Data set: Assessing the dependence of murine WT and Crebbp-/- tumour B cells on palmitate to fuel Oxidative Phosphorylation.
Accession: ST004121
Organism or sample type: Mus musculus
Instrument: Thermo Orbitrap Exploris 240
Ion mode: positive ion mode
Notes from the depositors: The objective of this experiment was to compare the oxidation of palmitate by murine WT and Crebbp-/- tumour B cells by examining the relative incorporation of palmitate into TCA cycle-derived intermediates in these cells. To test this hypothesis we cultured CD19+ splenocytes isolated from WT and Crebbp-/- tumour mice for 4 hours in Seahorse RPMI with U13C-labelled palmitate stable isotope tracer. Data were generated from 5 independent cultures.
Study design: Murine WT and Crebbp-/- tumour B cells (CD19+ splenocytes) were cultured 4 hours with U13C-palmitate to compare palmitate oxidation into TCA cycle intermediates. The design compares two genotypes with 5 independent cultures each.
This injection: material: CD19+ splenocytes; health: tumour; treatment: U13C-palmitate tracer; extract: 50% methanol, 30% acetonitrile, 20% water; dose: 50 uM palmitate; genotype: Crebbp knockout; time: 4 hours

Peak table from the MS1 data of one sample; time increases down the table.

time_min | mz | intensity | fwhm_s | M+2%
9.60 | 567.062 | 6.3e4 | 9 | -
9.60 | 182.085 | 6.1e4 | 6 | -
9.60 | 611.026 | 5.5e4 | 6 | -
9.61 | 639.125 | 1.2e5 | 26 | -
9.63 | 291.130 | 1.2e5 | 6 | -
9.64 | 380.858 | 1.2e5 | 17 | -
9.64 | 452.844 | 1.0e5 | 25 | -
9.64 | 478.835 | 9.8e4 | 20 | -
9.66 | 332.054 | 1.1e5 | 25 | -
9.66 | 186.016 | 7.4e4 | 7 | -
9.66 | 489.998 | 5.4e4 | 48 | -
9.69 | 746.099 | 7.8e4 | 11 | -
9.70 | 386.047 | 1.0e5 | 9 | -
9.72 | 502.987 | 6.6e4 | 16 | -
9.73 | 422.036 | 5.1e5 | 14 | 15
9.73 | 364.065 | 4.9e5 | 10 | -
9.73 | 426.992 | 1.2e5 | 9 | -
9.73 | 706.800 | 6.8e4 | 6 | -
9.73 | 839.881 | 5.5e4 | 16 | -
9.75 | 161.107 | 5.7e5 | 13 | -
9.75 | 212.088 | 5.0e5 | 30 | -
9.75 | 525.030 | 8.9e4 | 14 | -
9.77 | 605.980 | 1.9e5 | 14 | -
9.77 | 823.903 | 7.3e4 | 17 | -
9.77 | 289.139 | 5.6e4 | 109 | -
9.77 | 703.957 | 5.6e4 | 18 | -
9.78 | 529.985 | 6.7e5 | 19 | -
9.78 | 529.973 | 6.7e5 | 19 | 14
9.78 | 570.999 | 5.0e5 | 19 | 14
9.78 | 627.949 | 3.6e5 | 20 | -
9.78 | 725.926 | 3.1e5 | 19 | 17
9.78 | 719.091 | 1.8e5 | 19 | -
9.78 | 741.904 | 1.4e5 | 15 | -
9.78 | 567.970 | 6.6e4 | 17 | -
9.78 | 545.949 | 6.6e4 | 18 | -
9.78 | 629.947 | 6.5e4 | 19 | -
9.80 | 618.199 | 3.2e5 | 19 | -
9.80 | 546.999 | 1.1e5 | 18 | -
9.80 | 258.663 | 8.7e4 | 13 | -
9.80 | 484.277 | 6.0e4 | 9 | -
